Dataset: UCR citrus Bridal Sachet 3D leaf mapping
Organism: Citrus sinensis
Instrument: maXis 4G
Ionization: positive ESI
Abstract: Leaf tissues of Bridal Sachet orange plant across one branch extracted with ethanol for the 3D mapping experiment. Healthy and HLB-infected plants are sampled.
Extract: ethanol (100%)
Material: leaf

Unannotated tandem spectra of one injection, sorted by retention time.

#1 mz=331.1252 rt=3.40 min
93.065 3
98.971 4
124.029 3
130.998 5
145.051 3
149.060 7
156.035 5
157.100 5
167.022 6
169.007 4
170.995 4
181.109 3
187.031 4
216.057 4
231.051 3
250.099 30
259.971 4
281.101 3
299.116 8
322.112 4
329.204 4
331.124 100

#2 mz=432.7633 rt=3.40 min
89.057 32
97.060 20
103.072 100
133.085 54
143.077 19
147.098 39
155.096 30
166.088 33
177.114 54
195.122 18
210.118 40
221.138 39
239.144 19
261.150 32
276.157 18
311.151 22
331.114 17
413.106 40
424.250 89
424.747 27
424.773 21
430.889 23

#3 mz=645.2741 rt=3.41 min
89.054 7
149.099 8
150.103 6
207.069 12
209.110 8
217.029 6
231.099 6
241.135 6
249.163 6
287.099 7
317.068 7
325.078 6
342.162 6
352.023 6
429.122 6
482.148 8
483.227 18
544.604 7
642.249 6
642.364 7
643.348 8
645.271 100

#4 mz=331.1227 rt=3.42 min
98.974 10
111.112 10
116.065 12
123.110 18
141.030 12
149.053 14
156.039 17
161.024 11
165.101 10
169.119 10
177.062 10
181.048 10
187.079 11
215.025 11
249.036 13
250.096 49
251.095 19
281.083 11
324.137 10
329.195 24
329.222 13
331.126 100

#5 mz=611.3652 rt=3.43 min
81.066 10
109.099 12
121.098 12
123.115 51
149.134 11
153.126 15
183.134 12
271.246 15
273.254 14
277.255 15
289.255 70
290.253 16
291.269 24
303.091 21
307.264 100
308.269 12
309.281 51
325.271 24
327.291 59
328.297 11
345.300 21
609.355 22

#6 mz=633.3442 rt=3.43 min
97.062 6
121.104 7
129.050 6
175.031 7
183.083 7
187.137 7
289.055 20
316.063 10
331.086 14
365.269 23
367.290 13
380.174 7
383.271 25
465.277 9
515.170 6
587.335 11
589.348 8
613.326 12
630.297 8
631.229 7
631.332 100
631.382 21

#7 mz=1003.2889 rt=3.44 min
97.025 6
103.035 4
109.025 4
127.034 11
128.043 5
137.023 3
145.052 4
221.083 5
277.174 4
286.051 4
317.079 4
333.075 3
343.043 4
357.142 3
361.026 4
361.061 9
361.100 4
391.104 100
392.110 14
699.190 5
841.231 14
842.239 4

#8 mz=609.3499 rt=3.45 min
109.099 14
121.099 17
123.115 17
137.131 15
139.106 13
149.131 12
151.111 15
153.128 18
165.124 22
289.059 10
289.255 48
290.256 9
291.273 14
307.265 100
308.273 14
309.270 9
325.280 29
326.286 13
327.292 17
369.159 12
607.243 12
609.341 15

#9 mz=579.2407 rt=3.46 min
123.113 7
145.028 8
167.068 7
173.096 11
173.135 7
175.043 7
207.062 10
221.162 9
248.230 7
267.093 7
294.129 8
306.097 9
331.146 7
422.094 7
475.184 8
493.205 80
494.207 21
552.722 7
562.244 7
568.759 7
577.212 8
579.245 100

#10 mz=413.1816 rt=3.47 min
95.046 11
97.060 20
105.067 13
107.047 16
121.060 17
125.057 48
143.069 68
145.102 32
146.103 12
151.073 17
158.071 16
159.113 12
173.093 17
187.113 37
191.106 32
205.124 46
209.112 12
215.070 13
215.108 54
233.114 57
395.169 31
413.184 100

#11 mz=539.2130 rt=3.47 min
89.054 4
95.046 4
207.060 5
221.107 3
267.155 4
289.057 4
307.078 5
311.071 4
368.118 3
369.157 4
391.156 3
415.197 6
417.156 4
427.652 3
435.171 10
453.174 79
454.181 14
455.188 4
499.703 3
537.246 4
537.286 9
539.208 100

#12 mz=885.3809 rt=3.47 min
85.031 15
89.055 10
111.115 9
124.073 11
146.056 11
157.096 9
167.070 9
175.038 11
177.054 18
217.132 13
244.126 11
260.113 9
261.120 10
286.112 19
330.146 34
369.096 9
395.166 10
406.213 12
579.252 12
674.232 10
869.531 13
885.379 100

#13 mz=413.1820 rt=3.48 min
81.067 37
97.064 25
125.055 74
137.059 24
143.069 53
145.101 35
151.078 38
163.111 23
173.094 68
187.109 54
188.111 24
191.107 28
205.125 47
206.126 32
209.125 24
215.110 73
233.113 81
251.122 49
269.138 24
337.113 26
395.174 80
413.187 100

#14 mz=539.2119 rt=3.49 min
87.039 18
89.047 11
121.106 11
133.081 18
150.061 16
167.034 12
169.088 9
207.066 9
247.931 12
297.082 10
307.248 9
313.169 10
323.119 10
393.156 12
404.489 11
414.196 14
453.178 37
470.687 11
536.258 13
537.228 20
537.271 25
539.207 100

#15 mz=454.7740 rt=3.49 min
89.055 79
102.065 42
122.057 35
124.077 34
133.013 33
133.081 51
133.102 55
151.083 49
159.105 37
166.085 47
177.115 44
192.126 36
203.074 100
217.132 40
239.160 35
254.138 35
298.199 34
347.126 42
383.150 37
409.135 36
446.262 48
446.747 37

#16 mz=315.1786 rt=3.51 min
81.064 7
105.028 8
117.029 8
120.031 5
162.057 19
176.025 5
177.056 7
179.135 5
186.056 4
210.887 4
232.159 5
235.088 7
237.024 7
251.005 5
251.119 5
255.158 7
257.060 6
261.123 6
277.094 5
313.105 4
313.163 91
315.179 100

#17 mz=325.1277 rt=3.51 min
101.062 6
117.091 10
121.055 5
123.111 6
124.126 5
150.066 5
152.090 4
155.079 5
175.113 7
195.134 5
237.037 7
261.030 6
270.110 7
289.089 5
292.152 6
297.142 5
305.014 6
313.178 7
315.135 7
323.103 5
323.186 5
325.128 100

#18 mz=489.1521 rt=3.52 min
133.085 15
145.027 49
149.063 10
159.122 11
177.056 100
177.111 12
195.106 11
209.115 11
211.062 10
213.133 11
242.082 48
243.083 16
300.035 11
316.077 11
317.099 11
318.096 12
329.143 11
401.736 12
480.149 56
482.169 13
486.232 11
489.153 27

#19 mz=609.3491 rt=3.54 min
93.064 9
95.083 12
107.082 10
123.114 12
129.051 11
135.113 9
137.129 9
169.122 15
175.148 12
207.068 13
277.256 10
289.252 62
290.259 17
303.087 19
307.265 100
308.264 22
325.270 26
343.285 25
345.094 14
361.096 25
537.302 11
555.320 14

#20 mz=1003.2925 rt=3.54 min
85.021 4
103.036 8
109.023 7
127.036 11
128.040 4
145.045 4
146.061 4
163.057 5
173.091 5
206.057 4
221.082 7
333.060 7
343.046 5
361.055 11
361.093 10
362.083 5
391.104 100
391.147 6
392.115 16
433.130 5
841.233 12
842.255 12

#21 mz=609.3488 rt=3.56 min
93.066 7
95.083 7
109.098 7
121.099 11
123.115 16
127.035 6
135.115 11
139.110 7
149.132 9
151.111 11
207.063 8
215.179 7
277.252 10
289.254 32
290.252 7
305.246 11
307.263 100
308.265 25
323.259 22
325.275 23
343.276 8
555.315 7

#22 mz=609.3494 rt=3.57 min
81.065 9
109.098 8
111.078 7
135.115 10
147.114 9
151.108 9
153.122 8
165.131 12
169.124 26
181.120 9
207.062 21
271.238 11
289.252 54
291.268 10
303.085 13
305.245 29
307.264 100
308.272 13
323.260 23
325.274 32
327.291 7
571.315 8

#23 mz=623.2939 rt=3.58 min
81.028 3
85.026 3
105.069 4
119.084 3
147.116 3
161.132 5
171.113 3
207.140 9
208.147 3
209.080 3
281.176 100
282.180 19
287.233 6
299.184 32
300.183 6
305.251 5
307.266 7
323.260 4
376.676 4
377.164 6
443.225 3
621.284 3

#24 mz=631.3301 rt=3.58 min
137.057 10
168.136 8
177.054 10
221.086 9
245.066 10
289.053 23
290.060 9
363.246 27
364.257 11
365.266 26
366.276 8
376.670 24
377.172 16
383.275 33
525.310 8
545.331 9
554.677 9
585.332 26
586.332 11
587.344 34
629.313 100
631.326 76

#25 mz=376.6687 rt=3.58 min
107.046 6
109.063 5
139.055 3
145.051 4
148.064 6
158.050 5
202.107 5
222.054 3
227.027 4
255.095 4
261.118 4
291.113 5
314.137 10
326.147 8
327.135 5
338.680 4
340.666 5
352.159 3
354.656 42
355.158 14
367.664 4
376.669 100

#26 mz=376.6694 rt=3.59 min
171.065 5
174.062 6
183.044 5
193.073 7
261.099 6
276.114 7
278.081 6
293.137 8
299.116 5
303.027 7
312.150 6
326.119 6
327.151 6
328.142 6
329.135 7
331.656 6
332.154 7
340.660 14
341.153 12
354.662 42
357.166 6
376.669 100

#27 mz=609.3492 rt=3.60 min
83.080 15
109.098 15
123.114 40
137.135 26
171.137 16
181.121 31
191.181 16
207.063 93
271.242 24
277.254 17
289.251 100
303.085 51
305.246 34
307.264 79
323.259 44
325.275 23
343.288 25
344.286 15
361.086 18
362.101 23
573.328 18
606.419 29

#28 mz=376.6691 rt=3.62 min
107.038 4
132.046 6
151.114 5
154.010 5
154.905 5
165.138 5
180.100 5
184.090 5
203.064 5
208.021 8
214.038 5
295.119 5
321.071 5
334.138 5
349.143 4
353.671 10
354.160 5
354.654 25
355.655 5
368.668 5
371.107 5
376.669 100

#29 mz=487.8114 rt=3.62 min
87.041 16
89.055 61
103.071 49
133.084 100
147.101 24
155.093 27
173.099 33
175.036 24
177.056 37
177.112 67
179.056 17
185.053 20
193.111 16
210.115 33
221.133 32
221.169 16
283.183 18
346.208 18
375.095 22
376.665 17
449.762 18
465.131 17

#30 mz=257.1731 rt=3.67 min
81.069 10
128.061 10
155.146 11
163.067 8
176.987 7
187.062 12
194.099 8
197.028 11
257.171 100

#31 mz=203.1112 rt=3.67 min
99.042 3
124.050 12
154.075 12
154.146 4
161.095 6
170.083 7
174.091 13
175.143 3
176.043 2
183.101 2
184.132 4
191.057 9
203.111 100

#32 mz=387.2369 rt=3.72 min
82.070 1
120.077 1
153.083 1
180.109 1
183.059 1
213.132 1
231.088 1
247.122 1
265.083 1
330.134 1
364.098 1
368.275 1
385.159 1
387.237 100

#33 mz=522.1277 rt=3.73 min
89.055 10
93.065 8
103.074 6
123.116 8
124.076 7
183.987 7
221.140 10
265.937 6
274.071 100
275.069 15
305.253 7
310.093 6
363.065 7
386.671 6
405.101 6
451.486 8
462.157 6
464.838 7
470.255 6
507.490 6
520.223 6
522.122 83

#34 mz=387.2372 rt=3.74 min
134.099 1
148.083 1
158.990 1
165.071 1
176.142 1
199.137 1
205.037 1
207.059 1
227.181 1
261.142 1
269.129 1
270.148 1
290.087 1
305.160 1
317.992 1
331.081 1
350.245 1
361.065 1
368.078 1
368.268 1
387.236 100

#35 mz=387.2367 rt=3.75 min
109.081 1
177.053 1
191.098 1
207.063 1
216.120 1
217.139 1
221.045 1
250.101 1
261.028 1
263.089 1
269.134 1
294.088 1
304.667 1
312.178 1
348.945 1
359.085 1
368.078 1
368.269 1
369.138 1
382.160 1
385.220 1
387.236 100

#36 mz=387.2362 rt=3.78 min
123.055 2
177.048 2
180.066 2
193.066 1
207.067 2
214.126 2
220.105 2
227.143 1
233.074 2
235.036 2
262.053 2
269.132 2
297.106 2
322.087 1
328.032 2
343.050 3
357.097 2
367.247 3
372.210 2
377.080 5
385.223 3
387.236 100

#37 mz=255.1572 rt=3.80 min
145.101 7
157.092 8
168.982 7
181.086 8
193.122 4
213.153 9
234.088 7
237.188 4
239.087 12
255.157 100

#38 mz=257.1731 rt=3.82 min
97.028 12
121.096 14
147.109 7
193.129 7
196.071 8
203.078 12
212.080 10
212.137 9
217.058 8
244.095 7
247.081 12
250.939 11
255.177 9
257.172 100

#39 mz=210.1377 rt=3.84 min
93.069 11
115.107 25
116.111 10
132.094 11
133.068 9
135.116 7
147.116 8
161.086 21
175.151 16
192.164 29
195.118 6
210.136 100

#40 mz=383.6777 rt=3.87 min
107.047 2
193.144 3
195.014 2
203.112 2
207.067 2
215.079 2
217.097 2
236.102 2
245.111 3
260.130 2
305.139 2
305.184 2
313.136 7
360.674 3
361.171 2
368.677 7
369.169 2
369.678 3
374.669 15
375.168 4
381.265 2
383.677 100

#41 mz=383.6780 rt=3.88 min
136.073 1
216.062 2
239.108 1
268.060 1
270.102 1
281.140 1
298.126 1
304.136 1
313.137 2
318.122 1
326.165 1
326.665 2
354.670 1
360.677 2
361.168 1
368.677 8
369.682 3
370.182 2
374.673 13
375.175 4
375.681 1
383.677 100

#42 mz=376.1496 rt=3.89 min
130.061 22
152.073 4
170.062 8
198.130 3
210.071 3
214.050 3
228.052 3
250.048 3
269.079 3
271.104 2
282.086 3
282.972 3
289.097 3
312.118 7
315.037 3
321.109 6
327.134 3
357.130 3
368.652 3
373.664 3
374.162 8
376.152 100

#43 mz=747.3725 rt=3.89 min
360.675 8
369.674 7
374.674 11
375.180 14
383.678 100
384.182 24
390.197 6
441.252 8
580.289 8
591.286 6
609.303 14
610.297 7
692.377 8
704.381 10
720.366 11
722.387 22
723.379 8
732.368 27
733.369 19
743.447 6
744.447 12
747.370 42

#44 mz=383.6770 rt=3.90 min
130.062 3
204.095 1
221.069 1
255.092 2
273.138 3
298.161 2
304.129 4
331.154 2
360.661 2
361.176 5
361.678 1
362.167 1
365.664 2
368.667 4
369.180 2
369.684 1
370.166 2
374.673 10
375.176 5
375.676 2
376.663 3
383.677 100

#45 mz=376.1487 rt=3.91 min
130.063 46
147.076 3
170.058 7
171.063 3
183.032 3
215.955 3
243.091 3
267.091 3
273.154 2
284.123 3
286.074 3
295.132 2
297.106 3
303.829 3
312.114 3
325.675 2
331.147 2
347.182 3
352.679 3
360.079 2
362.150 4
376.149 100

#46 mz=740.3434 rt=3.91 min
130.061 18
165.092 13
177.055 15
193.037 13
313.122 11
374.670 33
376.149 100
376.660 15
383.676 53
384.176 18
384.675 28
583.207 12
591.159 11
701.351 11
708.337 16
736.324 75
737.251 16
737.327 99
737.862 12
738.327 32
738.461 14
740.340 73

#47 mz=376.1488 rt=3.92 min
130.065 19
131.065 2
170.055 5
171.005 4
212.110 2
227.073 2
228.087 2
237.086 3
255.067 2
261.105 2
263.155 2
266.089 2
269.119 3
282.117 3
284.128 3
312.113 3
320.143 2
353.088 2
362.667 2
367.144 3
374.159 2
376.151 100

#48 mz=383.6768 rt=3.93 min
129.996 5
130.062 23
138.141 6
159.114 5
178.080 6
185.101 6
192.931 6
213.146 8
230.104 7
243.154 5
248.098 6
253.109 5
262.167 6
279.072 6
281.133 5
284.109 5
349.230 5
359.671 6
367.251 7
374.675 10
375.176 14
383.678 100

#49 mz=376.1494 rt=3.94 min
93.061 6
102.090 5
116.982 5
130.062 16
156.032 8
170.059 11
181.040 6
182.997 10
187.039 6
187.097 6
188.144 6
228.059 7
250.105 7
271.086 6
272.050 6
285.093 6
308.326 6
321.093 6
362.087 6
362.165 5
371.101 6
376.150 100

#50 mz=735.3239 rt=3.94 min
131.047 5
151.035 3
165.092 4
177.047 3
184.069 3
185.106 3
259.097 4
282.135 7
359.039 4
365.660 3
376.150 4
376.182 4
393.172 3
393.208 3
523.206 4
558.206 3
637.298 4
650.306 4
707.327 7
708.328 6
715.351 3
735.323 100

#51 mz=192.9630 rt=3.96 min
81.032 7
86.996 6
119.081 5
122.955 6
123.964 11
128.015 5
135.042 8
136.055 5
141.107 9
148.071 3
148.972 5
149.974 7
168.974 5
173.966 6
174.949 21
175.944 7
176.955 6
192.961 100

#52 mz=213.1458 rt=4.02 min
125.990 8
135.116 13
141.070 3
149.936 5
172.960 4
213.147 100

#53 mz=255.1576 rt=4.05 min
84.043 8
108.084 8
109.092 8
125.097 6
128.073 7
149.130 7
151.018 5
151.116 4
151.144 6
172.980 6
177.052 8
196.119 6
209.122 7
221.150 4
227.051 13
229.147 7
229.997 8
255.158 100

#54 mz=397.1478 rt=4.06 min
109.024 7
110.973 6
133.083 9
150.088 9
175.145 14
213.152 9
223.128 8
228.056 9
251.118 9
264.174 8
270.194 10
289.118 9
293.034 8
294.107 12
301.163 7
303.004 7
324.132 7
325.141 19
326.130 11
371.165 9
381.264 12
397.142 100

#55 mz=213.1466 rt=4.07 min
109.100 5
125.976 5
137.124 3
139.075 4
143.997 6
163.049 6
169.083 6
211.079 9
213.146 100

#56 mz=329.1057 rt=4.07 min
150.039 3
159.004 2
171.018 3
190.090 2
239.073 5
266.105 3
267.064 8
268.073 4
271.061 8
283.059 9
285.079 10
295.064 13
296.063 10
297.067 3
298.986 2
299.055 26
299.740 2
313.070 11
314.080 6
315.078 3
327.180 7
329.103 100

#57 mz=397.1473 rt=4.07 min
102.075 3
103.071 5
117.084 5
156.067 4
213.140 3
240.099 4
253.103 6
254.941 3
257.146 3
279.105 4
306.181 6
311.048 3
325.130 16
326.130 3
334.099 6
340.116 3
344.103 4
347.051 3
361.135 3
381.285 4
391.157 5
397.149 100

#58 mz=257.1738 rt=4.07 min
117.083 11
121.079 9
130.980 17
131.086 8
133.082 9
146.104 7
154.093 7
156.079 7
167.015 8
194.990 12
195.036 5
211.148 12
231.040 10
231.072 8
241.213 11
253.080 11
255.160 10
257.173 100

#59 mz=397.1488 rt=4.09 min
89.055 5
119.082 8
132.087 6
151.016 5
165.059 6
177.058 7
178.971 11
209.032 6
233.171 6
239.166 5
267.137 8
307.160 5
313.141 6
321.098 6
325.125 38
326.131 16
341.152 8
379.216 6
381.299 7
387.182 6
395.187 5
397.149 100

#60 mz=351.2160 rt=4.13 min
101.056 13
162.051 8
189.108 8
264.164 5
279.114 5
306.152 12
306.979 6
307.140 4
317.237 7
348.190 5
349.197 6
349.242 5
351.221 100
